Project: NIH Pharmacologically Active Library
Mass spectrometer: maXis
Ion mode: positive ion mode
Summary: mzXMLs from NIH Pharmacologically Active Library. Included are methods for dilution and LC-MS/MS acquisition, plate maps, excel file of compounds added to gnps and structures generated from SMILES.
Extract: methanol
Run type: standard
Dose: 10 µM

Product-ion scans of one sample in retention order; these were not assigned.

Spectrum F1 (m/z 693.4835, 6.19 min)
(220.9330,6) (281.1798,6) (288.9183,7) (289.1484,8) (301.1253,12) (329.8695,7) (371.1450,7) (410.1719,7) (443.8279,6) (444.8055,7) (525.9597,7) (535.7500,10) (593.2228,8) (693.4769,100)

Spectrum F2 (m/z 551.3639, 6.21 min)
(111.0406,35) (119.9575,31) (127.0350,33) (142.0614,31) (156.0772,87) (171.0625,89) (200.1013,28) (241.8353,23) (259.1194,32) (287.1432,41) (303.1333,31) (425.2145,27) (465.2462,100) (466.2477,33)

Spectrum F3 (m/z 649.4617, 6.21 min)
(219.1320,83) (261.1385,75) (319.3949,97) (335.2044,83) (340.3694,83) (371.1102,81) (445.4518,78) (475.2720,71) (481.2687,95) (520.7732,76) (577.7159,83) (593.6782,90) (622.0089,75) (646.3668,100)

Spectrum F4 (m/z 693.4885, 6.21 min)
(129.9833,91) (147.0780,70) (186.1144,70) (226.9401,75) (271.1549,79) (283.7116,73) (343.1620,73) (362.2494,86) (417.1746,89) (419.1676,77) (469.8207,88) (519.7155,77) (535.0910,100) (627.2019,73)

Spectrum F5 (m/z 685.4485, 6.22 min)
(156.9413,20) (223.1020,25) (311.1188,25) (351.2354,27) (374.1685,27) (388.2767,24) (391.2091,33) (401.1443,26) (405.1512,21) (419.1649,22) (441.1314,20) (683.4332,100) (683.5363,25) (685.4388,65)

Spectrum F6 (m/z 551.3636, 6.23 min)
(72.9705,43) (119.9560,45) (121.9933,45) (133.0875,41) (156.0797,56) (171.0687,60) (172.0697,43) (188.0744,53) (199.0966,53) (205.0072,49) (220.0550,42) (354.3417,53) (412.0035,50) (465.2489,100)

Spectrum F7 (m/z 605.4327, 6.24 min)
(129.9832,28) (134.0997,31) (147.0828,40) (237.9081,26) (265.9591,28) (313.1299,29) (315.1898,100) (316.1900,29) (333.1922,27) (399.2052,26) (424.2982,33) (437.2397,31) (578.9218,28) (597.4227,26)

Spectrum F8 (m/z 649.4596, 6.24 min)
(204.9217,98) (212.9769,63) (233.1888,72) (301.1249,77) (315.1830,63) (321.2327,77) (370.2142,74) (371.1637,75) (385.1545,91) (419.1973,65) (587.6219,100) (591.3234,72) (610.8263,67) (645.3903,70)

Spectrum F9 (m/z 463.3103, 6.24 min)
(127.0296,71) (163.1322,65) (175.0694,65) (188.0677,67) (199.0946,71) (201.0032,82) (253.0710,68) (279.0176,65) (313.1792,68) (314.7627,65) (338.1586,67) (365.1415,74) (377.1758,100) (416.7883,86)

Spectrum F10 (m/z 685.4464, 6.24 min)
(169.0158,31) (171.0140,34) (221.1429,33) (232.9427,40) (317.1365,30) (317.9132,30) (319.1991,37) (337.0945,45) (348.9078,30) (360.0177,30) (405.1626,32) (576.2910,31) (666.9348,33) (683.4240,100)

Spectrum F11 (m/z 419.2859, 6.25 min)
(142.0599,67) (142.9866,67) (178.9966,63) (184.0619,55) (213.1279,70) (248.0932,55) (291.1109,66) (293.1349,100) (297.3035,57) (308.1488,64) (317.0160,60) (327.8010,79) (350.2292,78) (377.1557,63)

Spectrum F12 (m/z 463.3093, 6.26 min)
(98.0348,43) (111.0423,74) (127.0463,45) (171.0612,39) (179.0715,43) (199.0838,39) (215.0891,89) (276.1202,40) (283.8898,42) (313.2081,42) (336.0473,45) (337.1608,100) (406.8095,40) (458.3481,40)

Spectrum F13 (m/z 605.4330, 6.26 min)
(53.0309,17) (165.0907,16) (209.0829,14) (315.1837,23) (316.2022,18) (330.2495,15) (379.7219,17) (401.1172,14) (437.2532,13) (503.1354,16) (526.6132,19) (550.2014,14) (585.1027,13) (605.4244,100)

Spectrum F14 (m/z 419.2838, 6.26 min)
(127.0369,61) (142.0555,63) (157.0587,81) (171.0601,93) (235.0653,100) (244.1689,75) (252.9830,95) (273.1714,56) (288.8915,63) (293.1481,90) (308.1635,64) (319.1572,63) (372.2083,81) (409.2498,58)

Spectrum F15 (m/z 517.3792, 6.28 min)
(151.0733,22) (155.9881,26) (199.0951,24) (208.9908,20) (216.1727,22) (225.1243,18) (234.9647,19) (267.2044,18) (268.8434,20) (270.0849,22) (299.7010,18) (309.1566,22) (349.1836,100) (515.2162,20)

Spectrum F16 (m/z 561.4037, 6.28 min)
(109.1022,11) (117.1084,10) (138.9650,11) (260.1237,10) (331.1761,9) (337.1647,10) (341.0313,10) (371.1609,11) (393.2202,15) (399.8467,11) (411.2535,11) (420.7891,10) (558.3688,12) (561.3957,100)

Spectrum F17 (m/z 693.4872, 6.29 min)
(205.9549,13) (220.9452,11) (266.1091,10) (311.1616,11) (317.8608,10) (366.1586,12) (438.2319,13) (494.7466,12) (526.2845,14) (535.2026,12) (540.1176,11) (690.7061,11) (691.4229,12) (693.4788,100)

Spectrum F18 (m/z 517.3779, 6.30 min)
(114.0932,58) (155.0646,62) (165.0830,64) (173.1002,56) (240.1363,58) (247.1635,58) (286.9832,58) (292.9106,65) (395.4727,70) (421.1930,64) (485.3485,100) (497.8188,65) (512.2296,61) (513.6900,80)

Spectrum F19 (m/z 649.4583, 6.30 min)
(105.0737,65) (214.9978,65) (216.0994,72) (227.1323,58) (293.1763,66) (340.1826,72) (388.1686,74) (389.9431,58) (454.6653,66) (573.4241,66) (584.2361,78) (592.9905,100) (593.5820,60) (647.6181,71)

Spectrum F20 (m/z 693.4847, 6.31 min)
(70.0506,15) (164.1050,16) (254.8540,17) (321.8650,17) (323.8964,16) (351.8814,15) (366.8899,16) (395.1522,17) (403.8201,18) (422.7834,14) (469.4719,17) (470.2269,14) (690.8049,20) (693.4752,100)

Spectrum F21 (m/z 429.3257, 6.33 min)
(176.0533,69) (179.0846,73) (186.9109,76) (198.1467,67) (203.1111,67) (221.0336,75) (261.1323,73) (262.1367,73) (281.9211,95) (292.8150,76) (311.2910,82) (313.2782,76) (323.1193,69) (378.9229,100)

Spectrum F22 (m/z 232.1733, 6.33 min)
(90.0026,13) (130.0605,13) (147.1137,28) (156.1346,13) (157.1010,13) (160.1264,13) (174.0913,13) (187.0987,16) (188.1538,15) (201.1119,21) (202.1216,27) (216.1382,64) (217.1435,56) (232.1705,100)

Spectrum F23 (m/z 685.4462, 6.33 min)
(129.0683,12) (144.9186,11) (153.0364,13) (222.9611,14) (251.0427,11) (309.1877,13) (350.2782,13) (387.8861,12) (401.2363,16) (419.4545,14) (525.2387,12) (665.5176,11) (683.4166,14) (685.4379,100)

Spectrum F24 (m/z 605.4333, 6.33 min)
(128.1271,100) (131.0885,79) (158.9725,98) (196.1626,79) (201.1332,86) (213.1223,88) (225.1150,82) (275.1517,89) (300.1314,86) (319.1781,79) (337.2022,88) (444.7215,75) (487.0554,77) (552.4673,77)

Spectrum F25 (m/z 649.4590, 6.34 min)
(135.0072,19) (135.1136,27) (171.9916,18) (269.1041,27) (281.1864,17) (305.2561,18) (339.1406,19) (351.8289,20) (357.1801,18) (411.2892,22) (435.9344,18) (475.2637,16) (607.3984,21) (649.4528,100)

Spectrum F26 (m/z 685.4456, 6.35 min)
(189.0310,8) (273.1018,8) (304.2969,7) (312.7709,9) (324.1932,7) (328.0894,7) (357.9852,8) (359.8819,7) (410.8046,8) (454.6900,8) (547.6123,8) (647.4905,11) (674.0520,7) (685.4357,100)

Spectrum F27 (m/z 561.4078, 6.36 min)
(127.0367,66) (166.1174,64) (171.0583,56) (199.0890,64) (205.1184,56) (226.0594,60) (321.2114,69) (330.7300,66) (366.0130,100) (369.1583,56) (373.6526,69) (419.1810,66) (550.2516,57) (559.3179,64)

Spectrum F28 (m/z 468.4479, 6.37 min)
(102.0921,40) (105.0694,11) (123.1137,20) (128.1102,13) (203.1960,9) (224.8849,9) (311.2932,100) (312.2962,36) (341.4203,8) (354.2894,8) (368.3514,81) (369.3551,35) (378.1365,9) (468.4411,24)

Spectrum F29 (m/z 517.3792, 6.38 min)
(110.0687,85) (115.0218,94) (172.1142,94) (203.8604,79) (204.9845,67) (220.0580,75) (258.1464,75) (266.9696,88) (345.2408,67) (349.2761,73) (354.1995,81) (367.1677,69) (488.6991,100) (510.5815,79)

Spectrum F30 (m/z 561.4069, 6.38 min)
(177.1666,25) (192.0723,19) (194.8545,28) (210.9601,17) (252.8495,24) (304.1198,24) (319.2312,20) (342.1525,17) (343.2209,18) (389.9543,19) (417.2437,19) (421.9607,17) (460.2240,17) (561.3992,100)

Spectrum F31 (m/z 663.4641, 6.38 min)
(132.9843,16) (195.0295,17) (259.1835,16) (320.8192,20) (384.1085,17) (439.1932,40) (495.2663,100) (496.2671,35) (497.2689,17) (512.1342,17) (551.3280,51) (552.3240,21) (607.3936,27) (663.4623,22)

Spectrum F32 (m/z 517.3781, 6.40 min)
(135.0023,92) (166.9469,57) (201.0511,75) (233.2009,62) (277.1324,87) (309.9891,63) (313.2073,100) (350.9367,77) (437.1896,83) (460.4927,65) (462.2711,60) (475.3107,67) (480.2658,70) (515.2870,93)

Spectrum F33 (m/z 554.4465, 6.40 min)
(102.0912,49) (110.1500,26) (123.1160,26) (153.1347,24) (160.9962,24) (232.0928,22) (283.2631,70) (286.2615,23) (340.2038,27) (340.3217,100) (341.3212,52) (359.1797,24) (367.3470,23) (448.8098,25)

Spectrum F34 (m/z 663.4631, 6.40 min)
(148.1201,29) (169.0213,25) (251.0464,37) (307.1086,26) (327.0797,30) (383.1436,56) (439.2003,31) (440.1842,27) (440.2129,33) (495.2646,100) (496.2744,43) (551.3306,89) (599.2335,27) (608.4086,34)

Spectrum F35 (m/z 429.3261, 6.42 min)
(170.8525,96) (213.8809,73) (226.8618,66) (240.9196,79) (242.1972,80) (247.7983,100) (250.9349,71) (301.1660,86) (306.3413,98) (311.2938,71) (311.3219,71) (333.1445,70) (377.2579,82) (394.3759,66)

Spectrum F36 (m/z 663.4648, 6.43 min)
(264.1475,22) (357.2470,20) (376.3307,20) (383.1321,33) (383.1723,20) (439.2042,85) (463.2598,20) (495.2660,100) (496.2669,35) (539.9814,19) (551.3230,40) (553.3271,26) (607.3911,22) (608.4034,26)

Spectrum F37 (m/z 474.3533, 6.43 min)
(96.9752,81) (181.0713,61) (220.9473,67) (242.1445,64) (251.0737,63) (292.1029,67) (307.0942,63) (320.1204,61) (332.2188,73) (348.1531,70) (376.8637,72) (409.8082,72) (474.3463,67) (474.3538,100)

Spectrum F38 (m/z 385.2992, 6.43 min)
(100.0110,87) (151.0947,75) (153.0582,83) (169.0880,94) (175.1087,67) (194.1908,75) (198.0930,79) (205.1181,83) (232.1806,89) (256.9450,71) (269.3125,100) (286.2068,87) (296.1888,75) (339.1142,77)

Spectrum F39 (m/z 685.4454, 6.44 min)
(107.0782,5) (127.1488,5) (133.0577,5) (133.9868,5) (173.0737,5) (210.1572,5) (284.8592,5) (285.1078,5) (356.8413,5) (397.2710,5) (421.2372,5) (431.8835,6) (673.9175,5) (685.4354,100)

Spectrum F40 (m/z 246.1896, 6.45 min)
(65.0652,5) (110.9704,5) (129.0636,5) (146.0965,8) (174.0879,8) (189.1103,6) (214.1243,10) (215.1301,8) (216.1358,35) (221.0983,7) (230.1533,100) (231.1097,6) (231.1584,29) (232.1608,9)

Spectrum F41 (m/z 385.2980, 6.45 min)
(121.8592,12) (154.9974,10) (165.1006,20) (175.1221,15) (202.0486,12) (252.9349,15) (266.1539,12) (287.1277,12) (299.1457,14) (309.2029,13) (313.1933,11) (314.2262,12) (339.2099,13) (385.2926,100)

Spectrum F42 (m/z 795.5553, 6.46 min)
(136.1077,83) (310.1926,89) (315.9078,100) (357.1384,75) (395.1792,92) (438.7643,66) (465.0913,87) (528.0242,74) (563.2172,100) (583.0139,68) (613.3228,72) (640.1274,66) (645.1881,70) (648.4580,70)

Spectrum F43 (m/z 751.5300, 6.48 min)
(123.0817,94) (162.9951,74) (171.1182,74) (277.1724,87) (286.9087,75) (309.2015,72) (424.2206,75) (440.2249,77) (440.8975,79) (455.8793,70) (481.0561,77) (569.2940,68) (656.1952,100) (718.4602,77)

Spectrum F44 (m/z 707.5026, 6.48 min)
(140.9827,70) (226.9431,67) (232.8274,71) (284.2584,74) (292.9204,64) (323.8351,73) (400.0688,86) (544.5847,77) (549.0526,100) (554.2977,67) (556.0984,68) (568.3494,80) (657.1898,77) (664.5626,71)

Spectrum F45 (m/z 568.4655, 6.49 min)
(102.0912,38) (103.0957,6) (109.1012,7) (123.1164,10) (124.1202,7) (128.1076,6) (311.2925,67) (312.2963,20) (324.2292,5) (338.0894,5) (368.3526,100) (369.3494,25) (394.3643,8) (568.4645,9)

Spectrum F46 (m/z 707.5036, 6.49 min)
(123.1259,81) (158.9574,72) (237.7702,72) (280.7993,84) (288.9249,78) (329.8693,84) (345.9810,100) (354.8329,76) (525.2750,76) (526.2972,79) (536.0031,74) (539.2889,78) (568.7908,88) (677.9904,88)

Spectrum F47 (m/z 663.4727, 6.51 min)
(169.0652,3) (327.0762,10) (336.2695,3) (383.1430,10) (384.1394,6) (439.2064,9) (440.2078,6) (481.2604,3) (489.2409,3) (495.2641,24) (496.2648,3) (551.3296,3) (552.3323,10) (663.4661,100)

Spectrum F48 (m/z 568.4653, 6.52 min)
(102.0934,44) (123.1162,33) (124.1262,14) (128.1046,26) (159.1105,14) (175.8421,13) (311.2911,87) (312.2881,36) (313.3145,13) (320.9763,13) (368.3492,100) (369.3503,39) (394.3723,18) (568.4612,26)

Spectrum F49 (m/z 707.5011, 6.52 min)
(147.0781,100) (166.1561,77) (244.0598,68) (259.0492,73) (356.1165,78) (364.2412,70) (365.3892,67) (424.3152,68) (429.3687,85) (485.1071,68) (495.2522,72) (528.3039,80) (569.4796,82) (705.5557,77)

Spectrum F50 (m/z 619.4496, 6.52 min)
(159.1131,60) (173.1001,69) (179.0980,52) (250.1731,75) (350.2851,58) (354.3122,62) (392.0760,58) (400.2403,60) (417.2563,53) (437.2299,100) (463.8094,62) (511.2657,78) (531.3871,63) (570.7484,63)

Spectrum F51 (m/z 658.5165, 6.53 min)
(70.0006,47) (133.0903,100) (179.1140,52) (184.8812,57) (222.1061,46) (251.1784,54) (307.1159,55) (314.8478,60) (325.2408,46) (383.1432,54) (387.9763,60) (419.2915,52) (495.2687,96) (656.8688,49)

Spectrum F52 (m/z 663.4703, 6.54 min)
(251.0459,16) (261.9821,17) (307.1081,18) (326.7716,19) (327.0838,38) (383.1413,64) (439.2044,47) (440.1992,27) (460.8993,29) (495.2668,100) (496.2708,59) (551.3253,77) (552.3290,21) (607.4017,31)

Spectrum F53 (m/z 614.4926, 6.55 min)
(123.1149,65) (166.0022,85) (177.1059,79) (255.2162,65) (285.1552,67) (309.1842,69) (346.7812,69) (354.0350,77) (363.0266,83) (416.8254,69) (417.2806,67) (429.1913,75) (490.9989,69) (602.2198,100)

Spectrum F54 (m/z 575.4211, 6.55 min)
(61.9551,74) (158.9750,86) (238.0250,88) (254.1744,72) (264.1449,72) (305.7606,74) (311.2559,100) (332.1942,74) (357.1275,74) (393.2107,81) (434.6596,79) (443.3123,70) (488.3256,72) (538.2497,75)

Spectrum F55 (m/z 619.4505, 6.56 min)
(60.9052,85) (129.0547,87) (134.0745,81) (158.9599,81) (219.0732,96) (229.2878,98) (259.8505,73) (307.1716,87) (335.1280,81) (362.1738,87) (369.8423,96) (431.1809,87) (493.1975,81) (617.3915,100)

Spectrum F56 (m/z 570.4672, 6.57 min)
(101.0229,48) (103.0959,47) (126.0561,54) (133.0846,100) (194.1329,60) (311.3261,45) (312.2836,46) (338.0674,58) (368.3391,47) (370.2328,54) (429.2943,61) (458.0876,46) (489.3640,44) (521.7368,47)

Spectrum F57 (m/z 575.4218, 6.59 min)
(134.1227,7) (233.1736,6) (317.2180,7) (376.2963,6) (421.2494,7) (431.9040,6) (458.0530,7) (473.2476,6) (487.3315,6) (519.7786,6) (532.8325,7) (537.5289,7) (564.7722,8) (575.4135,100)

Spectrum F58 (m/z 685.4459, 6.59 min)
(113.1320,83) (155.0817,83) (158.9622,80) (256.0336,95) (297.2073,73) (331.8275,83) (415.9557,85) (427.0864,85) (495.1038,75) (597.0529,82) (663.9362,78) (681.9912,100) (683.4421,75) (683.5201,77)

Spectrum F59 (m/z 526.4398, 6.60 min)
(123.1169,76) (179.1057,100) (221.1428,76) (222.2719,80) (241.0743,100) (259.0840,96) (261.1158,78) (268.1755,76) (342.8374,82) (350.3517,98) (374.7960,86) (379.0696,78) (403.3235,86) (459.4897,82)

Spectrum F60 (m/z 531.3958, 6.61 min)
(139.0702,71) (153.0017,71) (203.0767,84) (221.9278,73) (259.9625,74) (283.0948,73) (349.1791,100) (350.9740,73) (366.1003,71) (368.1100,77) (377.1693,82) (487.3225,74) (494.3733,95) (529.6579,89)
